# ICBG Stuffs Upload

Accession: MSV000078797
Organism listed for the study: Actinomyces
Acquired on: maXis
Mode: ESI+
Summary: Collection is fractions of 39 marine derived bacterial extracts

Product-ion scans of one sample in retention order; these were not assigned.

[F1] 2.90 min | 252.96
66.79:218 79.85:214 91.05:205 99.05:218 103.85:214 138.96:205 160.33:201 174.97:201 180.92:414 181.55:310 182.74:214 183.00:214 195.90:218 198.14:205 198.93:999 201.90:218 208.43:240 216.94:584 217.93:209 234.95:938 235.95:227 236.96:323

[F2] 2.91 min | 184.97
50.67:313 88.96:327 97.96:385 106.96:594 107.97:483 115.12:353 115.97:685 116.54:327 116.96:379 124.97:999 125.49:320 125.98:424 133.98:588 134.48:320 138.96:516 138.96:581 141.95:340 142.99:758 145.95:346 152.95:340 156.97:359 183.09:372

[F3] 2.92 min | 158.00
72.26:155 88.95:226 97.96:211 99.96:204 106.96:460 110.98:170 115.98:219 116.46:196 117.85:143 117.97:207 120.94:192 124.97:192 126.97:181 128.05:162 133.98:999 134.48:234 134.95:354 138.95:189 141.44:147 142.98:173 144.98:189 152.95:177

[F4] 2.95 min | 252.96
56.76:156 60.37:160 95.09:170 111.75:187 116.94:229 134.87:205 140.06:184 150.92:160 167.91:153 168.93:284 183.92:201 198.93:503 200.92:156 212.93:163 216.93:538 224.43:156 225.66:180 234.95:999 235.95:215 236.95:295 252.96:267 252.99:166

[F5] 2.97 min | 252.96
103.63:137 112.93:170 134.93:142 141.75:134 153.06:129 158.94:140 172.96:134 174.98:192 175.12:129 178.91:123 180.92:282 183.91:134 197.04:126 198.93:649 214.92:126 216.94:389 218.90:159 218.94:194 224.03:126 234.95:999 236.95:145 252.97:172

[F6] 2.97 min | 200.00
62.06:401 90.27:384 98.97:357 120.96:357 122.95:999 132.92:401 134.39:562 134.95:812 138.95:892 140.95:990 140.96:812 141.95:384 150.95:366 156.97:794 164.92:508 170.24:437 174.97:562 175.97:419 176.98:428 184.97:410 192.98:348 194.98:500

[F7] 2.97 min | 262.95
115.05:448 132.01:489 141.99:458 142.98:531 152.96:468 158.93:448 160.39:468 180.92:406 183.96:572 188.93:614 198.93:968 199.93:458 201.91:458 203.91:468 205.86:427 210.91:427 216.94:999 234.95:895 236.94:520 238.90:479 239.92:458 246.90:593

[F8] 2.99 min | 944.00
151.96:494 559.74:53 759.65:547 774.68:294 789.72:589 789.98:347 790.13:337 902.02:326 902.07:210 912.76:189 943.99:999

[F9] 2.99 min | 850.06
248.91:177 256.97:241 258.96:241 308.97:195 319.93:241 340.94:195 388.39:232 388.98:209 436.93:191 447.86:182 452.02:182 452.94:191 523.94:182 524.01:191 524.04:209 524.94:200 543.95:336 635.95:254 656.03:177 675.98:331 808.01:999 809.00:450

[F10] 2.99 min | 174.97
48.01:351 52.01:285 75.81:345 107.33:333 107.36:280 115.97:226 118.93:256 120.95:274 122.95:309 125.97:262 131.99:244 133.98:268 135.99:309 136.93:232 138.95:458 138.99:268 140.96:274 143.48:268 148.95:232 156.96:999 170.96:238 174.98:738

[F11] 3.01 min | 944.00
97.04:166 150.96:431 424.01:362 442.50:627 442.99:490 451.49:411 482.84:411 498.50:725 500.02:421 504.87:284 507.49:411 516.50:431 611.99:186 621.96:284 626.71:304 641.21:480 674.80:323 745.70:176 870.57:127 883.11:137 943.80:235 943.98:999

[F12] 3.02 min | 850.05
135.00:207 241.34:260 256.96:211 261.02:172 267.91:158 284.02:180 304.93:154 332.99:172 363.50:216 409.01:154 437.66:158 532.75:207 543.97:172 552.01:242 577.75:220 579.28:163 625.43:172 675.98:321 808.01:999 808.09:229 809.01:251 809.08:224

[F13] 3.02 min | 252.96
58.44:170 92.07:164 134.95:167 148.00:152 163.24:186 165.90:164 168.93:155 180.92:195 185.93:161 186.92:158 191.94:186 198.93:999 200.93:291 208.43:155 211.08:182 216.94:414 216.97:201 218.92:164 221.92:207 230.93:198 234.95:906 236.95:325

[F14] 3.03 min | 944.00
47.09:213 451.47:213 487.32:311 498.50:152 545.96:207 578.96:262 704.77:128 766.17:128 776.67:201 790.11:55 832.57:189 836.05:177 849.85:195 901.98:165 902.02:140 940.79:116 943.98:999 943.99:853

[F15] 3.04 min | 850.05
216.95:102 236.95:94 329.00:97 358.93:94 384.30:87 431.96:112 441.02:97 451.95:122 460.99:87 472.96:109 563.97:129 660.25:89 672.69:154 675.69:112 675.98:97 696.74:109 808.00:999 808.06:117 809.01:152 810.00:174 810.05:104 850.05:107

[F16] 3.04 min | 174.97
57.59:214 59.13:209 97.82:199 117.92:204 121.94:278 124.98:219 125.21:189 125.85:244 131.09:204 134.94:398 138.95:820 139.96:393 140.96:194 142.99:288 147.99:214 148.95:244 152.96:199 156.96:999 157.96:219 166.34:219 174.97:935 175.00:234

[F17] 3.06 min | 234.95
73.86:367 76.79:207 114.80:218 121.03:218 138.97:287 150.92:255 152.93:260 152.95:234 168.93:282 178.92:213 186.93:218 187.92:213 198.93:999 198.96:213 199.15:308 200.93:399 204.30:239 204.33:303 208.92:213 209.92:425 216.96:234 234.95:489

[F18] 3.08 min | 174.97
59.05:307 83.63:249 104.55:249 116.00:229 116.50:234 116.94:497 119.95:229 120.98:244 124.38:317 133.97:239 134.94:253 134.98:297 135.47:253 136.48:268 138.95:419 140.95:439 142.98:258 156.96:994 157.96:249 166.46:239 174.97:999 174.99:253

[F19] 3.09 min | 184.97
50.05:178 84.97:204 97.95:195 98.00:226 100.95:174 100.97:191 106.97:191 109.08:209 115.97:239 116.47:308 116.93:174 120.95:226 124.97:664 133.82:230 133.98:999 142.05:217 142.99:313 144.07:191 145.95:182 156.97:243 163.96:478 170.96:174

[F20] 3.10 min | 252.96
75.08:152 95.91:166 103.03:147 123.67:130 163.96:138 167.86:144 180.92:313 181.93:144 182.94:138 184.98:144 189.96:138 195.01:147 196.91:138 198.93:374 199.92:244 199.96:149 216.94:293 229.91:133 234.95:999 236.94:199 248.94:158 252.95:177

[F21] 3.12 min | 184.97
88.95:326 97.96:291 108.54:402 113.97:527 115.97:819 116.47:395 116.93:340 116.97:319 124.90:368 124.98:333 126.98:278 133.98:999 134.48:347 135.58:305 135.98:347 138.97:368 142.99:937 143.48:305 143.99:416 152.95:354 154.96:423 172.96:347

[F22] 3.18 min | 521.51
62.04:470 236.82:411 247.94:431 248.91:529 250.91:431 298.39:421 304.89:431 319.95:431 321.47:480 321.94:509 329.85:490 336.46:450 339.48:460 340.93:862 348.86:470 357.37:470 383.88:500 391.93:431 396.91:470 451.49:999 458.83:441 490.81:470

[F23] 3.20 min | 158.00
56.55:495 56.61:191 71.61:478 83.15:356 88.95:999 89.45:487 97.96:365 102.68:200 106.96:382 107.03:217 107.26:130 111.96:321 115.97:478 116.92:348 116.97:513 124.97:434 133.98:764 134.95:573 134.98:478 135.98:539 142.98:487

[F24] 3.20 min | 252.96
55.33:265 83.77:296 115.32:301 125.60:265 148.92:224 154.91:219 156.98:270 167.14:224 177.92:240 179.83:224 198.93:999 199.92:229 201.91:229 210.92:229 216.94:938 217.94:245 218.93:229 229.91:296 231.91:265 234.95:958 235.95:280 248.95:224

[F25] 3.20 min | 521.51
150.97:635 152.96:648 238.95:689 244.86:635 246.98:635 256.97:742 299.92:608 300.18:661 300.87:621 320.47:999 321.47:648 321.92:932 339.48:716 341.93:621 343.79:702 348.49:891 368.50:621 386.34:621 386.49:608 397.48:824 423.80:635 475.91:635

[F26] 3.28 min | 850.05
135.72:148 172.01:133 174.00:157 177.99:133 237.96:126 357.88:139 359.96:142 451.96:133 471.96:139 485.01:133 542.95:123 552.02:145 563.97:166 635.97:130 668.68:133 675.99:139 695.99:191 767.14:191 808.00:999 808.11:237 809.00:314 809.04:194

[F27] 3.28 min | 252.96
125.53:185 130.83:214 139.01:177 144.45:203 147.47:199 158.93:195 171.06:199 180.92:185 183.91:206 188.42:166 189.03:214 198.93:999 198.96:210 208.44:243 213.93:217 216.94:760 222.03:239 222.42:174 229.90:170 234.95:673 236.94:322 252.95:181

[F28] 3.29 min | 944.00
348.49:373 404.89:82 406.41:209 451.99:215 460.51:354 545.94:133 698.64:297 759.57:215 760.59:76 760.70:107 781.34:107 782.67:215 789.97:114 807.18:341 820.64:183 826.81:253 836.81:221 861.82:196 902.03:253 922.03:164 923.45:101 944.00:999

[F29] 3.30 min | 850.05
251.96:144 276.86:162 319.93:129 359.95:155 486.01:133 503.96:133 543.95:140 563.97:214 583.99:162 598.65:125 635.95:136 652.75:133 660.96:181 675.96:129 695.97:166 737.58:140 749.72:129 807.86:140 808.01:999 808.99:347 809.02:258 809.99:133

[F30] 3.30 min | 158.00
88.91:195 88.96:557 97.96:304 106.18:350 106.97:258 111.96:218 116.93:207 116.98:247 124.97:368 125.01:144 125.97:310 133.98:999 134.48:316 134.99:350 138.95:166 139.95:190 142.99:316 143.48:310 145.00:218 146.96:276 152.95:138 157.96:247

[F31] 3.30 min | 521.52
49.42:535 121.10:569 154.00:546 216.95:546 218.47:535 229.95:639 292.47:709 313.20:569 318.85:558 319.92:651 320.46:639 339.48:999 342.92:709 368.47:697 370.46:674 373.80:616 395.64:558 405.33:546 429.78:779 439.81:569 452.97:593 453.95:709

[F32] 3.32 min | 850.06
175.98:141 206.99:116 247.93:106 256.98:179 276.98:141 313.42:141 324.92:113 332.43:172 381.95:106 440.99:147 502.76:144 563.99:291 594.25:144 667.76:191 675.99:135 676.10:191 684.67:125 766.31:125 767.65:135 808.01:999 808.10:147 808.99:266

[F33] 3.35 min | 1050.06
53.19:248 78.37:211 109.80:164 129.05:999 130.06:280 138.01:58 451.82:53 473.10:180 498.50:174 532.76:180 558.38:106 667.76:153 696.34:222 916.69:148 943.97:169 944.01:243 944.96:180 956.90:159 1005.95:196 1006.20:159 1006.45:180 1007.00:116

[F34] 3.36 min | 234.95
73.24:313 74.38:455 102.71:313 109.10:367 120.95:313 127.12:353 133.98:415 157.43:353 162.93:428 164.92:326 164.99:353 168.93:353 178.95:353 180.92:462 185.92:367 186.94:387 194.90:347 198.93:469 216.94:326 218.94:442 230.92:326 234.95:999

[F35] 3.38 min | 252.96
61.10:258 65.33:220 105.28:207 138.96:254 151.32:245 172.11:202 173.97:336 175.93:254 177.03:211 181.33:254 183.91:220 185.94:228 196.92:258 198.93:822 200.93:258 201.93:293 202.94:233 216.94:999 217.95:224 234.95:624 235.95:198 252.95:211

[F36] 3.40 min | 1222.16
65.09:327 160.01:235 172.85:327 196.53:336 198.61:260 260.97:403 265.18:353 301.14:999 302.14:269 451.18:277 656.78:319 921.97:353 923.01:168 925.57:327 944.06:118 945.01:201 975.32:243 1002.12:319 1031.46:420 1036.44:252 1109.90:294 1115.84:185

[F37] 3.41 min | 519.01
110.28:742 212.91:648 229.91:607 256.97:580 292.48:567 312.46:580 320.46:702 338.48:742 339.47:918 339.97:810 344.93:594 368.47:635 368.90:999 377.48:702 395.48:742 400.87:621 424.46:878 431.94:594 454.94:607 498.49:797 500.02:580 509.92:635

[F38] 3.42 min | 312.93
53.11:246 64.28:218 91.92:224 98.98:229 133.64:257 163.39:224 167.91:251 181.54:240 200.97:257 216.39:224 234.40:229 246.37:311 256.95:311 258.89:530 258.90:382 260.90:322 267.57:246 276.90:999 276.94:229 286.90:633 294.92:633 296.90:235

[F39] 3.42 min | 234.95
53.56:396 60.39:603 143.06:630 146.91:414 156.96:351 157.08:459 160.35:351 160.90:378 162.00:387 169.93:477 173.02:495 173.93:405 177.33:459 194.93:432 198.93:774 200.92:441 205.01:378 206.95:486 208.92:369 216.95:378 218.94:441 234.95:999

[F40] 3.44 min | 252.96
66.04:170 75.97:170 77.32:173 80.83:154 100.95:157 150.91:183 156.97:164 159.04:154 166.01:164 185.90:180 196.90:183 198.93:231 200.92:154 208.93:222 216.94:280 217.94:202 219.89:186 234.95:999 234.99:154 235.94:183 236.94:164 252.96:334

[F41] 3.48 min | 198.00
64.50:268 96.01:238 99.01:280 101.79:286 109.10:329 111.31:335 116.93:256 120.02:323 120.95:475 122.95:292 134.94:256 135.77:231 138.96:560 140.96:542 156.68:305 156.96:548 157.96:238 158.97:274 159.50:341 174.98:999 176.97:262 194.99:256

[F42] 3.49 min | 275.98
60.35:571 91.44:419 110.99:504 115.00:438 116.93:466 121.03:609 138.96:485 145.05:466 152.95:438 155.92:514 165.90:457 171.96:400 180.03:409 198.93:400 201.92:400 208.93:447 217.93:428 218.94:400 232.92:514 234.96:999 242.92:495 248.98:542

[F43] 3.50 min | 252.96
64.27:222 96.92:240 116.93:196 118.77:236 139.97:201 148.99:192 164.92:222 165.90:201 172.41:279 176.27:192 180.92:275 183.11:222 185.92:214 198.93:981 199.93:310 200.93:253 216.94:554 218.93:214 234.88:205 234.95:999 236.94:266 252.96:314

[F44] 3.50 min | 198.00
67.44:359 88.80:313 110.40:307 115.23:307 120.95:327 122.92:372 122.95:999 126.95:359 129.02:379 138.95:829 140.96:600 151.95:307 156.96:797 157.85:327 157.98:353 158.97:718 170.97:300 174.98:581 175.97:379 176.99:300 178.02:346 194.99:405

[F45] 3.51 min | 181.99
48.73:320 68.69:307 88.95:379 97.96:653 104.94:340 106.97:398 110.97:294 115.97:392 116.47:405 116.93:379 120.96:287 124.98:340 131.00:353 131.98:327 133.98:999 134.48:385 134.95:346 134.98:313 138.96:281 142.98:516 156.96:261 173.83:392

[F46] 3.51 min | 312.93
64.90:340 138.96:356 199.95:340 212.12:356 213.12:348 224.91:454 231.44:431 231.94:371 238.87:340 250.41:379 250.94:333 251.92:394 253.90:340 258.89:439 259.90:333 272.94:424 276.90:333 278.90:303 279.91:310 294.92:999 298.89:431 299.90:386

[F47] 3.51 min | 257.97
97.96:390 98.12:453 109.67:453 119.76:359 128.91:382 146.91:359 152.97:421 155.91:367 163.91:406 194.91:359 195.57:343 198.92:437 201.93:336 202.11:406 202.74:343 213.91:398 216.93:999 218.94:390 224.99:398 234.94:500 236.95:453 254.95:390

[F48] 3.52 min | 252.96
61.38:250 63.46:231 67.70:278 73.37:245 77.24:217 154.96:273 156.98:208 165.06:217 176.97:199 180.92:675 183.91:245 186.51:204 186.93:231 191.01:254 198.92:513 199.93:240 216.94:550 217.94:236 218.94:287 234.95:999 236.93:204 252.95:351

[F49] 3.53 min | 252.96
69.85:230 97.99:191 105.73:222 117.49:203 119.05:199 132.91:207 142.40:191 148.92:230 170.97:226 180.91:237 198.93:999 198.96:249 208.93:195 216.94:647 234.27:195 234.95:949 235.96:207 236.93:195 236.99:207 242.90:210 252.95:509 252.99:199

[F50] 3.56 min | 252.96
52.88:286 74.94:297 119.23:254 122.96:243 125.02:259 139.95:292 158.93:265 173.94:324 173.98:248 176.21:308 187.26:335 193.94:351 198.93:999 200.93:389 209.43:351 216.94:545 217.94:270 234.95:783 235.94:486 236.87:508 236.95:497 252.96:486

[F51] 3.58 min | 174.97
63.73:282 86.25:303 116.93:234 120.95:292 122.95:244 124.97:569 126.00:324 133.98:250 134.94:234 138.95:255 142.97:229 142.99:313 144.96:313 147.26:244 151.99:250 152.95:298 154.97:271 156.96:999 163.97:271 167.96:340 174.64:239 174.97:930

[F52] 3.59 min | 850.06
175.99:149 210.91:153 339.92:145 359.94:253 383.45:142 385.02:168 452.93:157 471.96:168 542.97:188 563.98:145 574.02:142 605.39:210 664.12:168 675.99:260 678.97:168 695.89:207 807.74:168 808.00:999 808.13:375 809.01:356 809.07:172 809.97:145

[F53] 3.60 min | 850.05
207.92:120 227.92:109 263.95:142 267.01:131 328.97:114 342.03:159 344.40:128 348.98:111 351.95:111 359.94:167 431.93:136 480.90:128 570.60:139 573.40:142 583.97:136 655.98:122 675.98:128 707.60:111 807.47:134 808.00:999 809.00:170 810.01:242

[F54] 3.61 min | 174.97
72.32:295 76.47:310 97.97:492 108.96:484 112.97:333 112.99:379 120.94:719 120.95:333 122.95:356 124.97:409 133.98:340 134.94:318 138.95:522 139.95:295 139.97:363 140.96:310 145.95:363 152.95:356 153.02:310 156.96:999 157.96:651 174.97:855

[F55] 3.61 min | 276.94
49.45:383 81.12:290 93.33:269 116.95:397 125.09:298 134.94:255 149.03:305 155.07:319 163.93:361 186.04:305 198.93:298 208.92:333 212.92:305 216.94:999 234.92:283 234.95:453 235.95:340 236.95:319 248.94:276 249.90:369 252.96:333 264.90:312

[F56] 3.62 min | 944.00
347.51:285 354.96:323 364.98:310 386.97:292 405.96:279 451.49:348 507.50:273 507.54:348 513.02:254 585.20:199 632.15:304 650.71:323 686.71:273 704.72:186 747.52:242 748.26:199 781.64:205 790.03:205 832.45:242 858.19:192 943.99:999 944.10:248

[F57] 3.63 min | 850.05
175.27:118 223.11:209 236.95:130 239.12:124 248.94:180 305.04:144 319.94:212 340.91:118 367.00:124 370.99:209 427.00:121 448.77:203 523.95:124 563.96:200 576.66:136 675.97:130 676.99:124 689.29:115 808.01:999 809.00:265 810.10:112 828.72:136

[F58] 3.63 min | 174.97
53.57:321 54.97:321 94.63:292 97.96:416 97.97:314 106.99:350 107.72:321 116.94:314 120.94:387 124.78:379 133.98:430 135.94:335 138.95:970 140.96:365 144.06:408 150.96:328 156.96:999 156.99:321 157.96:766 158.97:299 174.97:773 175.01:335

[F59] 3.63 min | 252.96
79.92:171 88.95:175 109.10:164 116.93:230 134.94:171 150.50:203 158.93:175 169.02:161 177.39:196 180.92:318 183.91:227 186.41:175 187.83:171 198.93:789 200.93:245 203.91:161 208.43:189 208.95:161 213.93:182 217.93:356 234.95:999 252.94:265

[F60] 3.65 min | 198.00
48.95:246 106.99:236 109.91:246 120.96:276 122.95:251 127.96:281 134.94:527 135.91:236 138.95:944 139.95:271 140.96:361 154.38:296 156.17:246 156.96:477 174.97:984 176.98:999 177.98:256 178.97:236 179.00:231 182.89:251 192.98:326 195.00:291
